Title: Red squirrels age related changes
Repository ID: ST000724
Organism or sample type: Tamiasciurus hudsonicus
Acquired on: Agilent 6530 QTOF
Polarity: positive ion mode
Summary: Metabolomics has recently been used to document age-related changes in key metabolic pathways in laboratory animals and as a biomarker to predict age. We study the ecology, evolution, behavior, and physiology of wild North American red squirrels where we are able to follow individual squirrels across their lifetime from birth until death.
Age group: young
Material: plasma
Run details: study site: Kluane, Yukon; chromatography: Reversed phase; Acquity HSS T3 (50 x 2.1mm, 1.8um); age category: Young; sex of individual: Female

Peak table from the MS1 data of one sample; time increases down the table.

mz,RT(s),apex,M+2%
566.337,1366,2.5e3,-
864.531,1366,2.4e3,-
809.572,1366,2.4e3,-
858.556,1366,2.3e3,-
362.191,1366,1.3e4,-
376.172,1366,9.1e3,-
330.166,1366,7.3e3,-
363.194,1366,6.3e3,-
294.672,1366,5.9e3,-
467.208,1366,5.8e3,-
670.407,1366,5.7e3,-
341.164,1366,5.7e3,-
365.201,1366,5.4e3,-
443.314,1366,5.1e3,-
704.449,1366,4.9e3,-
672.418,1366,4.4e3,-
360.220,1366,4.2e3,-
856.558,1366,4.2e3,-
475.335,1366,4.0e3,-
377.170,1366,3.7e3,-
509.350,1366,3.7e3,-
648.432,1366,3.7e3,-
610.406,1366,3.7e3,-
650.445,1366,3.6e3,-
686.429,1366,3.5e3,-
688.442,1366,3.1e3,-
770.467,1366,2.8e3,-
883.528,1366,2.6e3,-
510.355,1366,2.4e3,-
160.101,1367,8.9e3,-
366.190,1367,5.1e3,-
621.417,1367,4.0e3,-
647.442,1367,4.0e3,-
756.474,1367,3.4e3,-
321.229,1367,3.0e3,-
678.459,1367,2.9e3,-
651.431,1367,2.7e3,-
411.257,1367,2.5e3,-
479.336,1367,1.4e4,-
477.357,1367,1.2e4,-
325.265,1367,1.1e4,-
631.453,1367,9.9e3,-
323.253,1367,3.7e3,-
639.400,1367,3.1e3,-
429.309,1367,2.8e3,-
430.181,1367,2.6e3,-
734.481,1367,2.4e3,-
493.338,1367,2.4e3,-
820.474,1368,4.1e3,-
625.442,1368,2.7e3,-
701.548,1368,1.2e4,-
365.266,1368,1.0e4,-
413.323,1368,7.9e3,-
288.233,1368,6.3e3,-
366.194,1368,5.1e3,-
611.423,1368,4.7e3,-
445.330,1368,3.1e3,-
366.264,1368,3.0e3,-
501.376,1369,8.3e3,-
633.464,1369,7.9e3,-
545.399,1369,7.5e3,-
589.432,1369,7.1e3,23
817.670,1369,6.2e3,-
634.453,1369,3.7e3,-
720.529,1369,2.8e3,-
765.528,1369,2.6e3,-
741.450,1369,2.5e3,-
722.499,1369,2.4e3,-
513.353,1369,2.3e3,-
718.467,1369,5.8e3,-
273.257,1369,3.7e3,-
188.978,1369,3.4e3,-
674.427,1369,2.6e3,-
667.622,1369,2.4e3,-
530.359,1370,9.8e3,-
719.546,1370,4.9e3,-
489.331,1370,4.8e3,-
870.756,1370,3.3e3,-
713.435,1370,3.0e3,-
129.978,1370,2.3e3,-
488.312,1370,1.5e4,-
252.642,1370,5.7e3,-
223.169,1370,4.7e3,-
485.312,1370,3.9e3,-
464.369,1370,3.1e3,-
904.745,1370,2.8e3,-
139.983,1370,2.5e3,-
97.969,1370,2.3e3,-
900.756,1370,2.3e3,-
288.671,1371,1.5e4,-
297.658,1371,3.4e3,-
633.311,1371,3.0e3,-
894.709,1371,2.7e3,-
144.971,1371,2.7e3,-
144.064,1371,2.6e3,-
557.359,1371,2.6e3,-
618.330,1371,2.5e3,-
496.343,1371,8.4e3,-
873.768,1371,5.3e3,-
908.761,1371,4.2e3,-
899.715,1371,2.9e3,-
598.387,1371,2.7e3,-
767.467,1372,3.0e3,-
405.303,1372,3.0e3,-
406.323,1372,2.5e3,-
305.244,1372,4.8e3,-
377.299,1372,4.1e3,-
385.239,1372,3.6e3,-
632.449,1372,3.2e3,-
168.615,1373,8.5e3,-
274.674,1373,6.1e3,-
253.650,1373,5.2e3,-
730.467,1373,4.2e3,-
447.343,1373,4.1e3,-
402.792,1373,3.8e3,-
868.540,1373,3.1e3,-
845.594,1373,2.8e3,-
493.342,1373,2.5e3,-
676.448,1373,2.5e3,-
535.375,1373,2.3e3,-
700.453,1373,1.3e4,-
393.220,1373,1.1e4,-
352.202,1373,9.7e3,-
363.184,1373,8.6e3,-
341.202,1373,8.3e3,-
399.220,1373,7.4e3,-
503.369,1373,6.8e3,-
601.446,1373,5.3e3,-
702.546,1373,5.3e3,-
338.198,1373,5.2e3,-
416.224,1373,5.0e3,-
844.562,1373,4.2e3,-
852.554,1373,4.0e3,-
573.416,1373,3.6e3,-
612.421,1373,3.6e3,-
408.307,1373,3.5e3,-
626.458,1373,3.5e3,-
370.216,1373,3.4e3,-
616.432,1373,3.3e3,-
519.340,1373,3.3e3,-
327.221,1373,3.3e3,-
804.560,1373,3.1e3,-
495.345,1373,2.6e3,-
169.112,1373,2.6e3,-
822.566,1373,2.5e3,-
856.737,1373,2.5e3,-
590.426,1373,2.3e3,-
473.328,1373,2.3e3,-
523.362,1374,9.5e3,-
755.456,1374,9.3e3,-
307.264,1374,8.3e3,-
345.212,1374,6.8e3,-
380.227,1374,5.9e3,-
406.180,1374,4.0e3,-
425.227,1374,3.9e3,-
431.337,1374,3.7e3,-
284.294,1374,3.7e3,-
189.127,1374,3.2e3,-
306.275,1374,3.1e3,-
635.450,1374,3.0e3,-
313.169,1374,2.9e3,-
459.341,1374,2.9e3,-
591.408,1374,2.9e3,-
832.566,1374,2.8e3,-
369.210,1374,2.7e3,-
712.452,1374,2.7e3,85
475.328,1374,2.6e3,-
874.574,1374,2.4e3,-
899.685,1374,2.4e3,-
850.536,1374,2.3e3,-
599.399,1374,8.3e3,-
858.580,1374,5.8e3,42
557.379,1374,4.6e3,-
435.326,1374,4.5e3,-
563.398,1374,4.2e3,-
339.287,1374,4.1e3,-
617.461,1374,3.9e3,-
895.721,1374,2.6e3,-
331.258,1374,2.3e3,-
483.347,1375,2.8e3,-
580.423,1375,2.6e3,-
836.596,1375,5.9e3,-
182.970,1376,5.1e3,-
690.465,1376,3.2e3,-
213.639,1376,2.6e3,-
161.606,1376,1.2e4,-
154.017,1376,6.2e3,-
536.406,1376,3.8e3,-
786.592,1376,2.9e3,-
182.120,1377,7.7e3,-
57.070,1377,5.7e3,-
71.086,1377,4.1e3,-
85.101,1377,3.4e3,-
300.171,1377,3.1e3,-
577.449,1377,3.0e3,-
561.386,1377,8.3e3,-
340.187,1377,4.7e3,-
641.423,1377,3.8e3,-
769.473,1378,1.4e4,-
310.311,1378,1.4e4,-
